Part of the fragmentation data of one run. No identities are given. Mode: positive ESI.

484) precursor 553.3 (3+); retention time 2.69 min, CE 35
#peak_mz,norm. int.
490.1,26
519.6,31
532.4,22
538.5,26
541.8,38
575.3,23
621.9,26
631.8,47
676.6,36
690.5,100

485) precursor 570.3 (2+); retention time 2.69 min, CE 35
#peak_mz,norm. int.
408.4,3
440.1,2
483.0,5
492.0,6
505.8,6
506.4,3
539.6,8
541.5,100
548.6,3
561.5,14

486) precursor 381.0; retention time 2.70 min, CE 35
#peak_mz,norm. int.
312.0,32
313.0,100

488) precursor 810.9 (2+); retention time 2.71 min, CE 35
#peak_mz,norm. int.
666.0,28
680.1,90
722.6,20
736.3,100
736.9,87
787.8,18
788.5,16
793.2,14
1065.5,14
1164.6,34

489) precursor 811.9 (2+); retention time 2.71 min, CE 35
#peak_mz,norm. int.
666.9,16
680.2,21
681.0,51
723.1,21
736.8,57
737.5,100
789.0,23
794.1,11
1165.5,15
1166.5,18

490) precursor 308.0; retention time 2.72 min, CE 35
#peak_mz,norm. int.
175.1,10
180.2,5
202.1,25
208.2,7
209.1,10
238.0,4
244.1,87
245.1,16
266.0,55
280.0,100

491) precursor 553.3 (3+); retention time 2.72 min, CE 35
#peak_mz,norm. int.
457.2,16
533.9,17
538.3,17
541.9,38
575.5,44
632.0,50
677.0,17
690.5,100
691.5,19
701.5,27

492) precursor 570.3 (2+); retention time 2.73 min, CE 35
#peak_mz,norm. int.
449.0,2
482.8,3
491.7,3
492.4,3
505.8,4
506.4,2
539.3,4
541.5,100
548.4,2
561.5,13

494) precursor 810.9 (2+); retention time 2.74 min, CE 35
#peak_mz,norm. int.
666.0,15
679.8,31
680.4,24
722.5,13
736.5,100
737.4,10
787.9,13
793.2,10
1164.5,18
1165.6,10

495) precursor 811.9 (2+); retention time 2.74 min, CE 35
#peak_mz,norm. int.
666.2,9
680.2,23
680.9,38
723.3,12
737.1,100
737.9,19
788.9,21
794.1,10
1165.6,9
1166.5,13

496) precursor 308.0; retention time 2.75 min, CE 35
#peak_mz,norm. int.
175.1,10
180.0,3
202.1,29
208.2,8
209.2,11
238.0,4
244.1,82
245.1,10
266.0,49
279.9,100

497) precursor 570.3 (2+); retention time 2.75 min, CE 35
#peak_mz,norm. int.
408.5,3
449.0,3
483.0,8
492.0,6
505.7,5
506.4,3
539.5,8
541.5,100
548.4,2
561.5,14

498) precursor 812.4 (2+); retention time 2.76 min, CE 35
#peak_mz,norm. int.
667.3,17
680.3,21
681.1,49
729.0,9
737.1,63
738.0,100
789.3,30
794.5,17
1165.8,14
1167.6,10

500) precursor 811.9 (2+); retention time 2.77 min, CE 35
#peak_mz,norm. int.
667.0,9
680.1,27
680.8,34
681.5,11
723.4,15
737.1,100
738.0,17
788.8,18
1165.6,10
1166.6,14

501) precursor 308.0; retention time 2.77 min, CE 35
#peak_mz,norm. int.
175.1,8
180.2,4
202.0,29
208.1,10
209.1,9
238.0,3
244.1,94
245.1,14
265.9,49
280.0,100

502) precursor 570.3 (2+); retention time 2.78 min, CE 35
#peak_mz,norm. int.
483.0,6
491.9,5
506.0,6
539.5,6
541.5,100
548.5,2
561.5,14

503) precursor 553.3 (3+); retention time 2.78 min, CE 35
#peak_mz,norm. int.
541.4,17
542.1,21
575.5,42
621.7,22
622.5,16
632.0,41
676.6,29
690.5,100
701.6,26
733.2,19

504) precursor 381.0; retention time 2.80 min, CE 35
#peak_mz,norm. int.
312.0,35
312.9,100

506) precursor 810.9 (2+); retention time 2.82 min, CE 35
#peak_mz,norm. int.
665.8,16
680.1,100
722.5,26
736.3,98
736.9,73
787.9,19
793.5,14
1065.4,13
1164.5,30
1165.5,16

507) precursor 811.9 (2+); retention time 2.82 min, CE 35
#peak_mz,norm. int.
666.7,14
680.1,20
680.9,47
723.5,12
737.1,100
737.9,19
788.8,23
794.4,8
1165.6,13
1166.6,15

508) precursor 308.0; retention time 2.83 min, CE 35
#peak_mz,norm. int.
175.1,9
180.2,4
202.0,30
208.1,5
209.2,11
223.0,2
244.0,88
245.1,10
265.9,45
280.0,100

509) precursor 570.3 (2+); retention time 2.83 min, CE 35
#peak_mz,norm. int.
408.2,2
449.2,2
482.8,5
491.8,3
505.7,4
506.4,3
539.3,3
540.0,3
541.5,100
561.5,12

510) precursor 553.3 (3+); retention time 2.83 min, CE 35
#peak_mz,norm. int.
460.7,34
468.2,29
519.8,28
541.7,29
575.4,46
631.9,43
676.5,24
690.4,100
701.5,26
733.2,29

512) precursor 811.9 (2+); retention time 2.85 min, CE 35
#peak_mz,norm. int.
666.9,12
679.9,14
680.7,52
681.4,9
723.4,18
736.7,37
737.4,100
788.9,24
1165.5,12
1166.5,16

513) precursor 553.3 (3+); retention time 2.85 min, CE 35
#peak_mz,norm. int.
451.3,24
457.1,30
575.4,26
622.0,31
631.9,49
676.7,47
690.5,100
701.5,28
724.6,21
733.1,21

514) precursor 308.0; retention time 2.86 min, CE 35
#peak_mz,norm. int.
174.9,8
180.2,4
202.0,31
208.1,7
209.2,9
223.0,3
244.0,75
245.1,13
265.9,49
280.0,100

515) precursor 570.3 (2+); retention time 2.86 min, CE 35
#peak_mz,norm. int.
408.3,3
483.0,5
492.1,5
505.8,5
506.4,3
539.3,4
540.0,3
541.5,100
548.6,2
561.5,15

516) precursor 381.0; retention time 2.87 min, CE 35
#peak_mz,norm. int.
312.0,30
313.0,100

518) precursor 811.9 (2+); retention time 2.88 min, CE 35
#peak_mz,norm. int.
666.3,10
680.6,64
681.5,10
723.3,14
736.7,34
737.5,100
789.0,24
794.2,11
1165.5,10
1166.6,16

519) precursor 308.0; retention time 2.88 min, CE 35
#peak_mz,norm. int.
175.0,10
180.0,3
202.0,25
208.1,7
209.2,11
238.0,3
244.1,91
245.1,12
266.0,52
280.0,100

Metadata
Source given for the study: Spinacia oleracea
Instrument: LTQ-FT (Thermo Fisher Scientific)
This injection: tissue: leaf; cultivar: Kurohaminstarland; organism: Spinacia oleracea
Data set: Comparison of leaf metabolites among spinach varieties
